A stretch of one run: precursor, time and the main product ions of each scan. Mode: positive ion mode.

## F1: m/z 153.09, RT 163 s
mass, Abundance
107.086, 100
109.065, 16
109.101, 10
111.044, 5
111.081, 89
117.070, 21
125.096, 89
135.080, 70
135.117, 18
153.091, 75

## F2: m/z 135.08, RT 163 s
mass, Abundance
105.070, 6
107.049, 4
107.086, 59
109.065, 2
115.054, 3
117.070, 15
135.080, 100

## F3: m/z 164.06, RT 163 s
mass, Abundance
105.034, 3
106.037, 5
116.967, 15
117.966, 23
132.044, 8
132.053, 2
139.982, 35
140.982, 100
149.012, 2
157.017, 3

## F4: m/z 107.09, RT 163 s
mass, Abundance
105.045, 7
105.070, 100

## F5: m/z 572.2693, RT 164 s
mass, Abundance
151.075, 5
161.059, 5
163.075, 24
167.070, 100
179.070, 5
181.086, 10
193.086, 33
233.117, 6
323.127, 5
355.153, 10

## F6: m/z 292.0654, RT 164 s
mass, Abundance
116.966, 3
213.024, 3
233.029, 12
248.010, 3
251.039, 55
269.050, 100

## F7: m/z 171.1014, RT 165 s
mass, Abundance
101.097, 8
107.086, 73
111.081, 3
117.070, 3
125.096, 100
135.081, 13
171.101, 3

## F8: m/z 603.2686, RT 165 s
mass, Abundance
227.059, 10
245.069, 84
263.080, 51
397.152, 3
415.164, 100
441.148, 3
588.182, 6

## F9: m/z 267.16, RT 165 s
mass, Abundance
123.081, 19
149.096, 17
167.107, 18
189.127, 24
191.107, 31
207.138, 26
209.117, 100
231.138, 24
249.148, 49
267.157, 52

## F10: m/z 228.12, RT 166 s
mass, Abundance
105.034, 28
122.105, 3
149.060, 100
164.115, 3
205.065, 3
223.076, 6

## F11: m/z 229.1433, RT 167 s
mass, Abundance
103.039, 2
109.101, 100
111.081, 5
119.086, 9
137.096, 7
155.106, 18
173.117, 20
229.143, 32

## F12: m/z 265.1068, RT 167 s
mass, Abundance
117.070, 10
145.065, 37
155.060, 3
173.060, 100
187.075, 4
190.062, 22
203.070, 15
205.086, 55
217.086, 52
235.096, 3

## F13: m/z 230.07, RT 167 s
mass, Abundance
105.034, 100
109.101, 10
110.105, 16
145.017, 6
149.060, 17
163.028, 31
179.001, 9
197.012, 37
207.054, 13
215.022, 13

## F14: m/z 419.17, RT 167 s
mass, Abundance
167.070, 44
173.059, 33
205.086, 39
217.086, 36
247.097, 15
291.101, 9
315.086, 46
330.109, 100
343.117, 12
383.149, 14

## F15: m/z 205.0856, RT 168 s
mass, Abundance
105.034, 22
115.055, 13
117.070, 39
145.065, 100
145.101, 9
149.023, 12
163.028, 14
173.060, 78
190.063, 25
205.085, 20

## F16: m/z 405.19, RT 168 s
mass, Abundance
107.049, 6
131.049, 7
137.060, 6
149.059, 8
161.059, 13
163.075, 23
167.070, 100
181.086, 7
193.086, 28
405.187, 89

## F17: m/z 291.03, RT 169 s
mass, Abundance
105.034, 27
116.966, 6
149.060, 3
187.007, 2
202.981, 3
220.992, 38
247.008, 100
261.023, 10
273.023, 52
291.034, 50

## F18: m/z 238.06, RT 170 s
mass, Abundance
105.034, 100
106.037, 3
149.060, 59
150.984, 16
176.999, 3
182.974, 7
194.974, 4
212.984, 19
215.039, 6
220.989, 7

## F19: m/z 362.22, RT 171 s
mass, Abundance
102.068, 46
105.034, 6
111.073, 3
124.081, 17
133.086, 100
146.094, 3
149.060, 16
150.063, 10
177.112, 15
291.194, 4

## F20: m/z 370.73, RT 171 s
mass, Abundance
102.068, 36
105.034, 22
124.080, 16
133.086, 100
177.112, 20
209.153, 18
239.000, 19
265.015, 16
283.026, 26
285.009, 37

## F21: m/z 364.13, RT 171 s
mass, Abundance
107.049, 100
155.036, 6
158.996, 27
177.007, 10
178.065, 10
185.046, 34
259.091, 11
267.054, 7
268.096, 20
291.090, 38

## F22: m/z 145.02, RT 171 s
mass, Abundance
100.991, 30
104.009, 5
105.034, 67
115.055, 3
117.070, 11
119.002, 48
121.966, 16
122.019, 100
137.012, 9
145.017, 8

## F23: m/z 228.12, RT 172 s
mass, Abundance
105.034, 29
121.101, 6
122.105, 12
136.120, 9
140.115, 5
146.105, 5
149.060, 100
164.115, 10
205.065, 7
223.075, 27

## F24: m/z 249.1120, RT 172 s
mass, Abundance
129.070, 6
131.086, 11
157.065, 6
159.080, 28
161.096, 10
187.075, 25
189.091, 14
204.078, 13
231.101, 11
249.112, 100

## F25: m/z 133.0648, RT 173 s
mass, Abundance
103.055, 3
105.070, 54
115.054, 1
131.086, 2
133.065, 100

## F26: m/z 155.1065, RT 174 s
mass, Abundance
107.086, 5
109.101, 100
111.081, 15
113.964, 18
119.086, 11
127.112, 5
131.974, 4
137.096, 19
137.133, 3
155.106, 17

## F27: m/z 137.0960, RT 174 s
mass, Abundance
105.045, 1
107.086, 3
109.065, 11
109.101, 38
117.070, 1
119.086, 35
122.036, 8
137.096, 100

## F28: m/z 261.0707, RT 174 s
mass, Abundance
116.966, 17
123.117, 4
133.101, 3
139.982, 17
149.023, 5
197.027, 2
215.039, 37
238.055, 100

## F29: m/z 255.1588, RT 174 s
mass, Abundance
105.034, 19
121.029, 20
123.081, 15
141.091, 26
149.060, 67
169.086, 100
179.070, 13
209.154, 14
211.075, 19
237.148, 13

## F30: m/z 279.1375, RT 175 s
mass, Abundance
107.049, 19
117.070, 9
131.049, 29
132.057, 18
149.023, 21
199.075, 20
211.075, 72
225.091, 100
237.091, 66
279.136, 71

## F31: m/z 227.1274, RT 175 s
mass, Abundance
107.086, 26
109.101, 25
121.101, 27
123.081, 42
135.117, 58
145.101, 31
151.112, 25
163.112, 100
181.122, 32
227.127, 68

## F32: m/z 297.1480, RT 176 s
mass, Abundance
105.070, 8
107.049, 47
131.049, 33
132.057, 15
133.065, 100
199.075, 15
211.075, 20
225.091, 15
237.091, 28
279.137, 30

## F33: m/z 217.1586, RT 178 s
mass, Abundance
119.086, 100
121.101, 21
135.117, 14
157.101, 12
160.052, 15
161.096, 16
173.081, 10
199.076, 11
199.148, 14
217.158, 43

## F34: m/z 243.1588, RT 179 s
mass, Abundance
105.070, 9
107.086, 11
109.102, 13
111.081, 14
123.117, 100
133.101, 53
151.112, 12
187.133, 34
207.138, 10
243.159, 20

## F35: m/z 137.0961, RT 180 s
mass, Abundance
107.050, 1
107.086, 4
109.065, 14
109.101, 48
117.070, 2
119.049, 1
119.086, 35
122.036, 5
137.096, 100

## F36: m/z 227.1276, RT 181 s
mass, Abundance
107.086, 23
111.044, 22
121.029, 52
121.101, 22
135.117, 57
145.101, 32
163.112, 100
165.054, 19
181.122, 32
227.127, 63

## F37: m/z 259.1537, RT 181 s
mass, Abundance
107.086, 6
111.117, 9
121.101, 61
131.085, 5
139.112, 100
149.096, 11
185.117, 10
203.128, 65
241.142, 6
259.154, 34

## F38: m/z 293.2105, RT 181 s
mass, Abundance
107.086, 86
109.101, 69
119.086, 62
123.081, 100
125.096, 79
135.080, 62
135.117, 61
147.117, 57
149.096, 54
153.091, 65

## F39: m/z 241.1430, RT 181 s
mass, Abundance
107.086, 11
121.101, 52
123.117, 10
139.112, 58
185.118, 8
194.943, 23
203.127, 36
217.959, 11
223.133, 8
241.143, 100

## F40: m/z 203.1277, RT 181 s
mass, Abundance
105.070, 10
107.086, 8
111.117, 13
119.086, 8
121.101, 74
133.101, 9
138.986, 9
139.112, 100
149.096, 9
203.127, 38

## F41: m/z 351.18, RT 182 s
mass, Abundance
207.135, 3
235.094, 100
251.125, 10
277.104, 13
293.136, 16
293.172, 5
333.168, 2
333.203, 28
351.176, 80

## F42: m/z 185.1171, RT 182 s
mass, Abundance
107.086, 17
111.117, 13
121.101, 100
125.096, 5
131.086, 9
139.112, 58
149.096, 9
153.054, 8
167.107, 8
185.116, 19

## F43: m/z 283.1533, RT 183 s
mass, Abundance
107.049, 78
107.086, 24
121.101, 17
135.117, 50
145.101, 27
149.023, 19
163.112, 95
227.127, 66
265.142, 32
283.151, 100

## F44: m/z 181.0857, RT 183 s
mass, Abundance
105.034, 98
107.086, 43
121.101, 73
123.044, 85
135.080, 100
135.117, 41
139.982, 43
163.075, 56
163.112, 50
181.085, 60

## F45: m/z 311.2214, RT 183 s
mass, Abundance
107.086, 99
119.086, 62
123.081, 75
125.096, 97
127.112, 100
147.117, 63
155.107, 57
175.148, 60
189.127, 62
225.112, 70

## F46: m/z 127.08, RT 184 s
mass, Abundance
109.028, 6
109.065, 57
109.101, 100
116.966, 6

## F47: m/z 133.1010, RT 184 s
mass, Abundance
103.054, 5
105.070, 86
131.085, 7
133.101, 100

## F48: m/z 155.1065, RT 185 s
mass, Abundance
101.060, 6
109.065, 4
109.101, 100
113.060, 14
113.964, 26
119.086, 25
127.112, 22
131.974, 5
137.096, 43
155.107, 30

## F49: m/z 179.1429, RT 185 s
mass, Abundance
105.034, 9
105.070, 11
119.086, 15
121.029, 9
121.101, 100
133.101, 13
147.044, 9
161.096, 4
161.132, 12
179.143, 13

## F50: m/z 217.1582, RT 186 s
mass, Abundance
107.086, 6
119.086, 100
121.101, 19
135.080, 7
135.117, 16
157.101, 11
159.117, 7
161.096, 15
199.148, 14
217.159, 43

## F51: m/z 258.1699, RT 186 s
mass, Abundance
104.071, 22
109.101, 14
119.086, 13
137.096, 25
154.122, 5
155.107, 100
181.122, 7
194.155, 4
222.149, 14
240.160, 13

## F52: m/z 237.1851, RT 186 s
mass, Abundance
105.070, 13
109.065, 3
119.086, 20
121.101, 100
133.101, 3
135.117, 3
161.132, 24
177.127, 3
179.143, 7
219.138, 3

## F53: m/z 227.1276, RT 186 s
mass, Abundance
107.086, 22
109.101, 13
119.086, 11
121.101, 17
127.075, 21
135.117, 56
145.101, 29
163.112, 100
181.122, 19
227.127, 74

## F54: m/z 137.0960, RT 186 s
mass, Abundance
107.086, 4
109.065, 12
109.101, 50
117.070, 3
119.049, 1
119.086, 32
122.036, 5
137.096, 100

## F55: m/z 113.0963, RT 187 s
mass, Abundance
100.356, 6
113.096, 100

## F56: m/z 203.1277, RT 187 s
mass, Abundance
107.086, 9
111.118, 10
119.086, 6
121.101, 76
131.086, 7
139.112, 100
147.117, 8
149.096, 10
185.117, 6
203.127, 28

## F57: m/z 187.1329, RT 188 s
mass, Abundance
105.070, 6
109.101, 7
111.081, 8
123.117, 100
133.101, 38
141.127, 8
145.065, 20
151.112, 9
169.122, 5
187.132, 20

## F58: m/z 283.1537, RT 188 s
mass, Abundance
107.049, 90
107.086, 24
125.096, 24
135.117, 50
145.101, 28
149.023, 26
163.112, 100
227.127, 71
265.054, 27
283.151, 56

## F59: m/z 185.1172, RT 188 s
mass, Abundance
101.060, 4
105.070, 3
107.086, 12
111.117, 13
121.101, 100
131.085, 8
139.112, 47
149.096, 6
167.107, 3
185.116, 5

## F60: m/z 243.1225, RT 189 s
mass, Abundance
105.070, 18
107.086, 18
109.029, 17
119.086, 18
121.065, 14
133.101, 100
151.112, 34
161.096, 47
179.107, 26
189.091, 21

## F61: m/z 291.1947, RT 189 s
mass, Abundance
119.086, 30
133.101, 41
135.081, 50
137.096, 43
145.101, 39
147.117, 100
163.111, 23
215.143, 37
273.184, 41
291.194, 40

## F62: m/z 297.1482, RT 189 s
mass, Abundance
107.049, 50
109.065, 12
119.049, 11
133.065, 100
135.044, 35
137.060, 49
144.093, 14
225.091, 53
227.106, 12
279.137, 27

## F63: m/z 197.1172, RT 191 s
mass, Abundance
105.070, 23
107.086, 17
109.102, 31
133.101, 91
137.060, 22
137.097, 26
151.075, 88
151.112, 41
179.106, 100
197.117, 31

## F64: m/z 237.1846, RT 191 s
mass, Abundance
105.070, 12
107.086, 2
119.086, 17
121.101, 100
135.117, 3
161.132, 24
179.143, 8

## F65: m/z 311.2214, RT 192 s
mass, Abundance
105.070, 52
107.086, 90
123.080, 67
125.096, 100
127.112, 87
147.117, 51
155.106, 61
175.148, 58
193.158, 63
275.200, 74

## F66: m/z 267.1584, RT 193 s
mass, Abundance
105.034, 42
107.086, 44
119.086, 45
121.102, 40
133.101, 35
189.128, 43
207.138, 38
209.117, 47
249.148, 57
267.157, 100

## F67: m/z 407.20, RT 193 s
mass, Abundance
137.060, 27
163.075, 8
167.070, 31
193.086, 20
207.101, 6
233.114, 4
251.125, 48
293.136, 8
389.192, 14
407.203, 100

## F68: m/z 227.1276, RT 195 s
mass, Abundance
107.086, 18
109.102, 10
119.086, 9
121.101, 14
135.117, 61
145.101, 27
163.112, 100
181.122, 19
209.117, 6
227.127, 70

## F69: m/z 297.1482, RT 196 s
mass, Abundance
107.049, 64
133.065, 100
135.044, 67
137.060, 74
144.093, 22
225.091, 93
227.106, 19
237.091, 17
279.137, 53
297.146, 30

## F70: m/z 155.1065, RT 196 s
mass, Abundance
101.060, 10
107.086, 3
109.065, 5
109.101, 100
113.060, 15
113.964, 10
119.086, 30
127.112, 28
137.096, 32
155.107, 27

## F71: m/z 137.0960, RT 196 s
mass, Abundance
107.086, 3
109.065, 11
109.101, 47
117.070, 2
119.049, 1
119.086, 33
122.036, 11
137.096, 100

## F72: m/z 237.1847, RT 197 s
mass, Abundance
105.070, 11
119.086, 16
121.101, 100
135.117, 3
161.132, 22
179.143, 7

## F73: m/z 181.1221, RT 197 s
mass, Abundance
107.086, 48
121.065, 32
121.101, 72
135.080, 100
135.117, 66
139.982, 20
145.101, 32
163.075, 53
163.112, 80
181.122, 63

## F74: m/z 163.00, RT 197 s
mass, Abundance
105.034, 41
107.086, 3
116.966, 18
131.049, 3
135.117, 2
139.982, 100
145.065, 3
145.101, 3

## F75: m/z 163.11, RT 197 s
mass, Abundance
105.034, 41
107.086, 2
116.966, 17
117.070, 3
131.049, 3
135.117, 2
139.982, 100
145.065, 3
145.101, 3
163.112, 6

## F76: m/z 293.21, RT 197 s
mass, Abundance
105.070, 55
107.086, 100
119.086, 43
123.081, 60
125.096, 51
127.112, 81
149.096, 57
189.127, 53
275.200, 69
293.210, 54

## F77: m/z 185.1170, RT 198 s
mass, Abundance
107.049, 21
107.086, 100
109.101, 36
111.081, 25
121.101, 80
125.096, 100
139.112, 58
149.096, 28
167.107, 34
185.116, 67

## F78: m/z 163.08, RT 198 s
mass, Abundance
105.034, 100
116.966, 15
119.049, 3
131.049, 3
139.982, 96
145.065, 3

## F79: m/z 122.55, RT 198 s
mass, Abundance
100.025, 16
105.034, 17
106.074, 18
116.966, 100
117.966, 37

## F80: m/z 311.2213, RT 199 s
mass, Abundance
107.086, 83
109.101, 50
123.081, 47
125.096, 100
127.112, 88
155.107, 56
175.148, 74
189.127, 61
193.159, 96
275.200, 45

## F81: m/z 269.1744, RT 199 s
mass, Abundance
107.086, 100
121.101, 52
131.086, 69
133.101, 53
149.096, 57
149.132, 80
159.117, 82
233.153, 59
251.164, 51
269.174, 75

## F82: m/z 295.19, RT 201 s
mass, Abundance
121.101, 11
125.060, 21
127.112, 19
135.117, 6
155.106, 9
163.112, 16
181.122, 16
191.106, 21
209.117, 100
277.180, 6

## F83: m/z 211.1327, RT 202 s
mass, Abundance
105.034, 30
105.070, 34
107.086, 30
113.060, 46
125.096, 100
133.101, 73
147.117, 37
149.060, 57
175.112, 47
193.122, 44

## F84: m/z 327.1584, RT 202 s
mass, Abundance
107.049, 27
117.070, 6
131.049, 5
133.065, 12
137.060, 20
145.065, 41
162.067, 9
163.075, 12
177.091, 100
291.195, 4

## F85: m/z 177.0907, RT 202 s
mass, Abundance
107.049, 6
107.086, 11
117.070, 22
119.086, 9
131.086, 6
135.117, 7
145.065, 70
149.023, 13
159.117, 11
177.091, 100

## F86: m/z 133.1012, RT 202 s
mass, Abundance
105.070, 100
131.086, 5
133.101, 96

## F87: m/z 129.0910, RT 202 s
mass, Abundance
101.060, 5
111.081, 45
111.117, 8
111.969, 14
129.091, 100

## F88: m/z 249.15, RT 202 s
mass, Abundance
117.070, 6
137.060, 10
145.065, 43
161.096, 4
162.067, 12
175.075, 4
177.091, 100
189.091, 4
231.138, 5
249.146, 10

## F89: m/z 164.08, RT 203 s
mass, Abundance
105.034, 46
106.037, 100
116.966, 4
117.966, 5
139.982, 7
140.982, 23
164.079, 58

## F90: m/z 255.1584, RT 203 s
mass, Abundance
107.086, 55
109.102, 20
121.101, 29
133.101, 15
135.117, 100
145.101, 23
163.112, 17
169.086, 29
191.059, 16
255.158, 27

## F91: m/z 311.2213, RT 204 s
mass, Abundance
107.086, 60
109.101, 39
123.081, 36
125.096, 100
127.112, 50
155.106, 30
175.148, 46
189.127, 39
193.159, 53
275.200, 36

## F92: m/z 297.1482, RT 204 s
mass, Abundance
107.049, 88
133.065, 74
135.044, 51
137.060, 72
211.075, 33
223.075, 38
225.091, 77
237.091, 91
279.137, 100
297.145, 64

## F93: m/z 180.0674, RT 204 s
mass, Abundance
105.034, 100
106.037, 4
115.007, 6
131.001, 2
133.017, 23
151.027, 9
157.052, 2
173.049, 3
174.985, 3
175.027, 2

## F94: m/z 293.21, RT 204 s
mass, Abundance
105.070, 70
107.086, 94
119.086, 62
123.081, 83
125.096, 67
127.112, 83
149.096, 82
151.112, 67
251.107, 68
275.200, 100

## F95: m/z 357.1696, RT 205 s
mass, Abundance
117.070, 4
131.049, 10
137.060, 86
145.065, 36
162.067, 6
163.075, 23
177.091, 100

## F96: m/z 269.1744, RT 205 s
mass, Abundance
107.086, 92
121.101, 58
131.086, 86
133.101, 41
135.117, 42
149.096, 38
149.132, 100
159.117, 100
177.127, 49
269.174, 73

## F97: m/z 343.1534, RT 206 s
mass, Abundance
105.070, 4
107.049, 13
133.065, 37
137.060, 6
145.028, 22
151.075, 5
177.054, 100
181.049, 23
193.086, 6
262.025, 5

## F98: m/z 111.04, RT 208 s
mass, Abundance
107.494, 100

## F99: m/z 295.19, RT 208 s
mass, Abundance
107.086, 25
119.086, 25
121.101, 31
125.060, 35
127.112, 27
133.101, 25
135.044, 23
163.111, 24
191.106, 29
209.117, 100

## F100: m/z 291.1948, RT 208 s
mass, Abundance
107.086, 22
109.065, 21
119.086, 20
135.080, 24
145.101, 23
147.080, 19
149.096, 21
163.112, 20
273.185, 48
291.195, 100

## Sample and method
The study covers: Homo sapiens, Felis catus
MS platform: qExactive
Method: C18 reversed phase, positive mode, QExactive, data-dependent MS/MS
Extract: 70% methanol swab extract
Study: Fermentation Festival Samples GNPS
